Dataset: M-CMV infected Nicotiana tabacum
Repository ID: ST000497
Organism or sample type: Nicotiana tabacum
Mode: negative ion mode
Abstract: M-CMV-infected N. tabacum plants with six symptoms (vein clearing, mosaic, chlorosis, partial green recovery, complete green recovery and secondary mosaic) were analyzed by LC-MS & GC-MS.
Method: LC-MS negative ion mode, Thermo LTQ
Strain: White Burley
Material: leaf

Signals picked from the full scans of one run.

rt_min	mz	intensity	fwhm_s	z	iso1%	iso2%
5.91	497.5	1.3e3	3	-	-	-
5.91	764.6	1.1e3	3	-	-	-
5.92	199.2	5.0e3	23	-	-	-
5.92	505.7	5.0e3	11	-	-	-
5.92	595.5	4.1e3	23	-	-	-
5.92	827.7	3.2e3	4	-	-	-
5.92	733.7	2.9e3	8	-	-	-
5.92	639.7	2.7e3	17	-	-	-
5.92	722.7	2.3e3	6	-	-	-
5.92	504.6	1.4e3	3	-	-	-
5.92	714.7	1.3e3	5	-	-	-
5.92	905.6	1.2e3	6	-	-	-
5.92	796.6	1.2e3	4	-	-	-
5.92	546.6	1.2e3	5	-	-	-
5.93	541.0	7.5e3	2	-	-	-
5.93	113.0	3.6e3	22	-	-	-
5.93	711.6	3.3e3	10	-	-	-
5.94	555.5	4.3e3	4	-	-	-
5.94	180.1	3.8e3	25	-	-	-
5.94	429.0	2.3e3	3	-	-	-
5.94	691.2	2.1e3	4	-	-	-
5.94	225.2	2.1e3	18	-	-	-
5.94	120.1	1.1e3	5	-	-	-
5.94	494.5	5.3e3	2	-	-	-
5.94	783.7	2.6e3	4	-	-	-
5.94	228.4	2.1e3	6	-	-	-
5.94	338.6	2.1e3	6	-	-	-
5.94	438.6	2.1e3	14	-	-	-
5.94	523.5	1.5e3	9	-	-	-
5.94	524.5	1.2e3	5	-	-	-
5.94	728.8	1.2e3	6	-	-	-
5.94	961.4	1.1e3	4	-	-	-
5.94	965.7	1.1e3	4	-	-	-
5.95	725.8	3.3e3	2	-	-	-
5.95	693.4	3.2e3	4	-	-	-
5.95	495.5	3.0e3	4	-	-	-
5.95	751.6	2.8e3	13	-	-	-
5.95	478.6	2.2e3	17	-	-	-
5.95	191.2	1.7e3	11	-	-	-
5.95	734.8	1.6e3	3	-	-	-
5.95	451.6	1.5e3	5	-	-	-
5.95	902.8	1.1e3	10	-	-	-
5.96	410.1	3.0e3	3	-	-	-
5.96	944.7	2.0e3	10	-	-	-
5.96	330.2	1.7e3	7	-	-	-
5.96	806.8	1.5e3	6	-	-	-
5.96	414.2	1.4e3	6	-	-	-
5.96	312.4	1.1e3	3	-	-	-
5.97	491.4	4.6e3	2	-	-	-
5.97	93.9	1.9e3	3	-	-	-
5.97	200.2	1.7e3	16	-	-	-
5.97	886.4	1.2e3	5	-	-	-
5.97	620.9	9.9e2	3	-	-	-
5.97	334.5	6.9e3	4	-	-	-
5.97	409.5	5.2e3	3	1	30	-
5.97	581.5	4.3e3	2	-	-	-
5.97	335.6	2.9e3	3	-	-	-
5.97	860.6	2.5e3	5	-	-	-
5.97	889.7	2.5e3	4	-	-	-
5.97	668.6	2.2e3	8	-	-	-
5.97	643.0	2.0e3	8	-	-	-
5.97	220.3	1.5e3	13	-	-	-
5.97	466.8	1.3e3	4	-	-	-
5.97	805.8	1.1e3	3	-	-	-
5.97	607.4	1.0e3	3	-	-	-
5.98	807.6	3.8e3	8	-	-	-
5.98	752.6	1.8e3	4	-	-	-
5.98	715.7	1.0e3	5	-	-	-
5.99	106.3	7.3e3	3	-	-	-
5.99	381.5	4.0e3	5	-	-	-
5.99	701.7	2.7e3	13	-	-	-
5.99	641.6	2.4e3	8	-	-	-
5.99	126.1	2.3e3	6	-	-	-
5.99	863.6	2.2e3	6	-	-	-
5.99	391.0	1.5e3	5	-	-	-
5.99	139.1	1.3e3	8	-	-	-
5.99	232.2	1.0e3	4	-	-	-
5.99	245.1	9.5e2	5	-	-	-
5.99	914.6	8.9e2	3	-	-	-
6.00	736.7	5.7e3	2	1	47	-
6.00	749.4	5.7e3	6	-	-	-
6.00	395.6	5.6e3	6	-	-	-
6.00	752.9	3.6e3	2	-	-	-
6.00	769.4	2.2e3	9	-	-	-
6.00	754.3	2.0e3	5	-	-	-
6.00	575.5	1.7e3	9	-	-	-
6.00	565.2	1.6e3	4	-	-	-
6.00	945.8	1.4e3	3	-	-	-
6.00	983.5	1.2e3	5	-	-	-
6.00	604.9	1.2e3	5	-	-	-
6.00	627.7	9.4e2	3	-	-	-
6.01	328.9	4.6e3	3	-	-	-
6.01	315.3	4.2e3	4	-	-	-
6.01	861.0	3.8e3	4	-	-	-
6.01	498.5	2.1e3	3	-	-	-
6.01	301.0	1.7e3	5	-	-	-
6.01	853.7	1.6e3	4	-	-	-
6.01	954.6	1.6e3	4	-	-	-
6.01	735.1	1.5e3	4	-	-	-
6.01	193.2	1.4e3	7	-	-	-
6.01	657.7	1.3e3	5	-	-	-
6.01	538.7	1.2e3	3	-	-	-
6.01	731.7	5.2e3	13	-	-	-
6.01	501.5	5.1e3	6	1	42	-
6.01	541.7	4.0e3	5	-	-	-
6.01	846.7	3.8e3	4	-	-	-
6.01	862.6	2.6e3	15	-	-	-
6.01	885.4	1.6e3	13	-	-	-
6.01	962.8	1.3e3	2	-	-	-
6.02	695.2	6.5e3	4	-	-	-
6.02	967.6	4.9e3	7	1	89	-
6.02	637.6	4.4e3	16	-	-	-
6.02	393.8	3.2e3	2	-	-	-
6.02	951.4	2.5e3	8	-	-	-
6.02	429.2	2.2e3	13	-	-	-
6.02	553.5	2.1e3	5	-	-	-
6.02	890.7	1.9e3	4	-	-	-
6.03	407.4	6.5e3	6	-	-	-
6.03	717.0	4.1e3	3	-	-	-
6.03	781.7	2.5e3	9	-	-	-
6.03	854.7	2.1e3	2	1	79	-
6.03	291.3	1.5e3	12	-	-	-
6.03	221.2	1.5e3	5	-	-	-
6.03	610.7	1.4e3	10	-	-	-
6.03	566.9	1.3e3	5	-	-	-
6.03	730.9	1.2e3	4	-	-	-
6.03	413.8	1.0e3	3	-	-	-
6.03	763.7	4.6e3	3	-	-	-
6.03	666.8	4.3e3	10	-	-	-
6.03	411.6	3.9e3	4	-	-	-
6.03	226.3	2.1e3	10	-	-	-
6.04	183.1	5.5e3	29	-	-	-
6.04	750.6	2.3e3	4	-	-	-
6.04	413.2	2.2e3	7	-	-	-
6.04	611.1	2.0e3	4	-	-	-
6.04	803.8	2.0e3	12	-	-	-
6.04	702.7	2.0e3	2	-	-	-
6.04	798.6	1.8e3	3	-	-	-
6.04	547.6	1.8e3	12	-	-	-
6.04	799.4	1.6e3	5	-	-	-
6.04	156.2	1.6e3	8	-	-	-
6.04	120.0	1.5e3	7	-	-	-
6.04	259.3	1.4e3	10	-	-	-
6.04	267.3	1.3e3	11	-	-	-
6.04	816.9	1.2e3	5	-	-	-
6.05	709.6	6.0e3	10	-	-	-
6.05	437.5	5.3e3	13	-	-	-
6.05	859.5	5.0e3	5	-	-	-
6.05	431.5	4.2e3	2	-	-	-
6.05	476.6	3.3e3	17	-	-	-
6.05	919.8	2.5e3	3	-	-	-
6.05	676.8	2.0e3	9	-	-	-
6.05	915.5	1.9e3	4	1	54	-
6.05	370.9	1.9e3	4	-	-	-
6.05	305.4	1.5e3	8	-	-	-
6.05	687.9	1.4e3	2	-	-	-
6.05	815.9	1.4e3	15	-	-	-
6.05	249.3	1.4e3	11	-	-	-
6.05	901.8	1.0e3	4	-	-	-
6.06	921.3	3.9e3	4	-	-	-
6.06	298.4	3.1e3	5	-	-	-
6.06	563.7	3.0e3	5	-	-	-
6.06	463.9	2.9e3	7	-	-	-
6.06	432.6	2.1e3	5	-	-	-
6.06	703.6	2.0e3	5	-	-	-
6.06	340.5	2.0e3	5	-	-	-
6.06	619.7	1.9e3	5	-	-	-
6.06	956.7	1.5e3	6	-	-	-
6.06	201.2	1.4e3	20	-	-	-
6.06	952.4	1.3e3	9	-	-	-
6.06	368.6	1.2e3	5	-	-	-
6.06	509.6	1.1e3	4	-	-	-
6.06	235.2	1.0e3	4	-	-	-
6.06	976.2	1.0e3	4	-	-	-
6.06	576.9	1.0e3	4	-	-	-
6.06	326.4	9.5e2	3	-	-	-
6.07	920.7	3.2e3	4	-	-	-
6.07	567.6	3.1e3	4	1	47	-
6.07	148.1	2.6e3	8	-	-	-
6.07	299.4	2.5e3	5	-	-	-
6.07	408.3	2.2e3	2	-	-	-
6.07	766.7	1.8e3	5	-	-	-
6.07	934.9	1.4e3	5	-	-	-
6.07	722.8	4.0e3	8	-	-	-
6.07	829.7	3.5e3	8	-	-	-
6.07	419.6	3.1e3	9	-	-	-
6.07	755.4	3.0e3	5	1	38	-
6.07	465.8	2.9e3	2	-	-	-
6.07	685.7	2.8e3	4	-	-	-
6.07	953.5	1.8e3	16	-	-	-
6.07	653.2	1.8e3	5	-	-	-
6.07	795.3	1.6e3	5	-	-	-
6.07	434.5	1.6e3	10	-	-	-
6.07	804.5	1.5e3	4	-	-	-
6.07	880.5	1.3e3	10	-	-	-
6.07	692.8	9.2e2	4	-	-	-
6.08	955.6	5.8e3	5	-	-	-
6.08	860.7	4.8e3	5	-	-	-
6.08	622.9	4.0e3	6	-	-	-
6.08	350.7	3.5e3	3	-	-	-
6.08	780.5	3.0e3	3	-	-	-
6.08	160.3	3.0e3	9	-	-	-
6.08	842.8	2.4e3	7	-	-	-
6.08	608.7	2.0e3	12	-	-	-
6.08	349.5	1.9e3	6	-	-	-
6.08	351.7	1.9e3	4	-	-	-
6.08	443.5	1.7e3	4	-	-	-
6.08	228.3	1.7e3	3	-	-	-
6.08	118.3	1.5e3	4	-	-	-
6.08	233.2	1.5e3	6	-	-	-
6.08	341.5	1.4e3	7	-	-	-
6.09	967.4	4.4e3	7	-	-	-
6.09	352.5	3.8e3	4	-	-	-
6.09	972.6	2.0e3	4	-	-	-
6.09	808.7	1.8e3	9	-	-	-
6.09	412.6	1.5e3	7	-	-	-
6.09	321.4	1.2e3	4	-	-	-
6.09	861.7	4.8e3	13	-	-	-
6.09	634.2	3.9e3	3	-	-	-
6.09	926.6	3.8e3	12	-	-	-
6.09	415.3	3.7e3	3	-	-	-
6.09	765.8	3.5e3	6	-	-	-
6.09	638.8	3.4e3	7	-	-	-
6.09	353.1	3.3e3	6	-	-	-
6.09	485.6	2.5e3	5	-	-	-
6.09	364.6	2.2e3	4	-	-	-
6.09	729.7	2.0e3	9	-	-	-
6.09	239.2	1.9e3	13	-	-	-
6.09	439.6	1.9e3	9	-	-	-
6.09	912.5	1.8e3	7	-	-	-
6.09	504.4	1.7e3	4	-	-	-
6.09	804.9	1.5e3	3	-	-	-
6.09	850.1	1.3e3	4	-	-	-
6.10	922.9	7.3e3	2	-	-	-
6.10	624.7	4.5e3	3	1	34	-
6.10	353.5	4.4e3	6	1	37	-
6.10	464.7	3.7e3	5	-	-	-
6.10	737.7	2.8e3	5	-	-	-
6.10	826.8	2.8e3	5	-	-	-
6.10	757.7	2.7e3	7	-	-	-
6.10	585.4	1.2e3	3	-	-	-
6.10	441.7	1.2e3	3	-	-	-
6.10	588.8	1.0e3	4	-	-	-
6.11	745.6	7.4e3	5	-	-	-
6.11	779.5	5.2e3	8	-	-	-
6.11	623.7	4.3e3	4	-	-	-
6.11	452.7	2.8e3	2	-	-	-
6.11	523.5	2.0e3	10	-	-	-
6.11	756.9	1.8e3	3	-	-	-
6.11	813.7	1.4e3	2	-	-	-
6.11	278.3	1.1e3	4	-	-	-
6.12	506.7	7.5e3	20	-	-	-
6.12	655.8	4.1e3	8	-	-	-
6.12	911.5	3.9e3	5	-	-	-
6.12	736.7	3.4e3	5	-	-	-
6.12	424.5	3.3e3	3	-	-	-
6.12	836.7	2.4e3	4	-	-	-
6.12	849.4	2.1e3	3	-	-	-
6.12	945.7	1.4e3	4	-	-	-
6.12	907.5	1.4e3	11	-	-	-
6.12	963.4	1.2e3	2	-	-	-
6.12	663.8	2.9e3	3	-	-	-
6.12	215.2	2.0e3	7	-	-	-
6.12	682.7	1.9e3	3	-	-	-
6.12	800.5	1.8e3	6	-	-	-
6.12	270.5	1.7e3	10	-	-	-
6.12	965.6	1.7e3	5	-	-	-
6.12	904.2	1.6e3	5	-	-	-
6.12	538.5	1.6e3	6	-	-	-
6.12	693.7	1.4e3	6	-	-	-
6.12	689.7	1.4e3	3	-	-	-
6.12	154.1	1.0e3	4	-	-	-
6.12	554.6	1.0e3	3	-	-	-
6.12	231.2	9.9e2	3	-	-	-
6.12	552.9	9.4e2	2	-	-	-
6.12	435.4	8.8e2	3	-	-	-
6.13	423.5	6.8e3	9	-	-	-
6.13	106.2	6.4e3	13	-	-	-
6.13	367.5	4.9e3	2	-	-	-
6.13	731.4	4.8e3	4	-	-	-
6.13	888.9	4.7e3	2	-	-	-
6.13	861.3	3.9e3	10	-	-	-
6.13	390.2	3.8e3	3	-	-	-
6.13	391.2	3.8e3	3	-	-	-
6.13	609.1	2.7e3	3	-	-	-
6.13	977.3	2.4e3	10	1	88	-
6.13	100.0	2.2e3	8	-	-	-
6.13	319.6	1.9e3	4	-	-	-
6.13	521.3	1.8e3	3	-	-	-
6.13	170.2	1.4e3	9	-	-	-
6.13	852.6	1.4e3	4	-	-	-
6.13	85.0	1.3e3	10	-	-	-
6.13	771.6	1.2e3	6	-	-	-
6.14	505.8	5.0e3	9	-	-	-
6.14	409.3	5.0e3	5	1	39	-
6.14	632.9	4.5e3	5	-	-	-
6.14	805.4	4.2e3	6	1	34	-
6.14	520.6	4.0e3	9	1	32	-
6.14	765.2	2.8e3	4	-	-	-
6.14	507.9	2.3e3	5	-	-	-
6.14	386.9	2.0e3	4	-	-	-
6.14	683.6	1.9e3	6	-	-	-
6.14	801.7	1.8e3	12	-	-	-
6.14	799.5	1.8e3	4	-	-	-
6.14	687.1	1.6e3	3	-	-	-
6.14	878.7	1.4e3	10	-	-	-
6.14	545.6	9.6e2	4	-	-	-
6.14	524.5	9.4e2	5	-	-	-
6.15	407.3	6.4e3	5	-	-	-
6.15	779.3	4.4e3	4	-	-	-
6.15	802.8	3.4e3	3	-	-	-
6.15	465.7	2.2e3	7	-	-	-
6.15	690.7	1.6e3	7	-	-	-
6.15	597.5	1.1e3	8	-	-	-
6.15	709.0	2.8e3	4	-	-	-
6.15	773.0	2.7e3	4	-	-	-
6.15	824.7	2.4e3	7	-	-	-
6.15	587.6	2.1e3	11	-	-	-
6.15	642.9	2.1e3	5	-	-	-
6.15	654.7	2.0e3	4	-	-	-
6.15	859.8	2.0e3	5	-	-	-
6.15	664.8	2.0e3	5	-	-	-
6.15	495.0	1.7e3	4	-	-	-
6.15	610.6	1.5e3	8	-	-	-
6.15	731.0	1.4e3	7	-	-	-
6.15	689.9	1.1e3	5	-	-	-
6.16	891.5	3.4e3	8	1	64	-
6.16	823.8	2.4e3	8	-	-	-
6.16	640.9	2.2e3	4	-	-	-
6.16	651.8	2.1e3	14	-	-	-
6.16	944.6	1.9e3	8	-	-	-
6.16	845.0	1.9e3	4	-	-	-
6.16	918.8	1.7e3	11	-	-	-
6.16	577.8	1.4e3	3	-	-	-
6.16	928.6	1.3e3	10	-	-	-
6.16	541.2	1.0e3	4	-	-	-
6.16	961.8	8.8e2	2	-	-	-
6.17	641.8	2.2e3	9	-	-	-
6.17	959.8	9.9e2	3	-	-	-
6.18	922.7	5.8e3	3	-	-	-
6.18	861.8	3.1e3	6	-	-	-
6.18	228.4	2.4e3	6	-	-	-
6.18	668.8	1.8e3	6	-	-	-
6.18	197.2	1.6e3	5	-	-	-
6.18	383.4	1.5e3	1	-	-	-
6.18	909.4	1.2e3	4	-	-	-
6.18	337.5	2.8e3	4	1	34	-
6.18	341.7	1.6e3	4	-	-	-
6.18	902.8	1.6e3	5	-	-	-
6.18	764.7	9.8e2	5	-	-	-
6.18	206.2	9.3e2	4	-	-	-
6.19	342.3	2.6e3	3	-	-	-
6.19	323.4	2.4e3	5	-	-	-
6.19	901.1	2.4e3	6	-	-	-
6.19	839.7	2.3e3	2	-	-	-
6.19	652.7	2.1e3	10	1	65	-
6.19	324.2	2.0e3	2	-	-	-
6.19	768.5	1.5e3	3	-	-	-
6.19	504.8	1.5e3	2	-	-	-
6.19	535.6	1.4e3	9	-	-	-
6.19	397.7	1.3e3	4	-	-	-
6.20	634.2	4.3e3	4	-	-	-
6.20	355.2	3.1e3	3	-	-	-
6.20	415.0	2.6e3	5	-	-	-
6.20	664.4	1.8e3	2	-	-	-
6.20	860.3	1.7e3	9	-	-	-
6.20	699.6	1.6e3	7	-	-	-
6.20	810.8	1.6e3	13	-	-	-
6.20	881.7	1.6e3	2	1	59	-
6.20	267.2	1.2e3	4	-	-	-
6.20	737.2	1.2e3	4	-	-	-
6.20	964.6	9.5e2	5	-	-	-
6.20	685.8	9.2e2	6	-	-	-
6.21	876.7	5.9e3	12	1	41	-
6.21	925.3	4.9e3	5	-	-	-
6.21	853.7	3.9e3	3	1	63	-
6.21	707.7	3.8e3	5	-	-	-
6.21	507.5	3.6e3	13	1	49	-
6.21	829.7	3.0e3	3	-	-	-
6.21	709.7	2.8e3	7	-	-	-
6.21	393.9	2.6e3	8	-	-	-
6.21	900.3	2.5e3	5	-	-	-
6.21	711.8	2.3e3	3	-	-	-
6.21	381.5	2.0e3	6	-	-	-
6.21	700.7	1.6e3	4	-	-	-
6.21	811.8	1.5e3	7	-	-	-
6.21	725.7	1.4e3	3	-	-	-
6.21	463.3	1.4e3	5	-	-	-
6.21	567.2	1.4e3	3	-	-	-
6.21	687.6	1.3e3	11	-	-	-
6.21	565.7	1.2e3	8	-	-	-
6.21	156.1	1.1e3	4	-	-	-
6.21	195.0	1.0e3	19	-	-	-
6.21	321.4	1.0e3	4	-	-	-
6.21	835.7	5.2e3	5	1	26	-
6.21	942.5	4.8e3	4	-	-	-
6.21	774.5	4.8e3	3	-	-	-
6.21	846.7	3.7e3	2	-	-	-
6.21	609.2	3.2e3	2	-	-	-
6.21	935.4	3.2e3	8	-	-	-
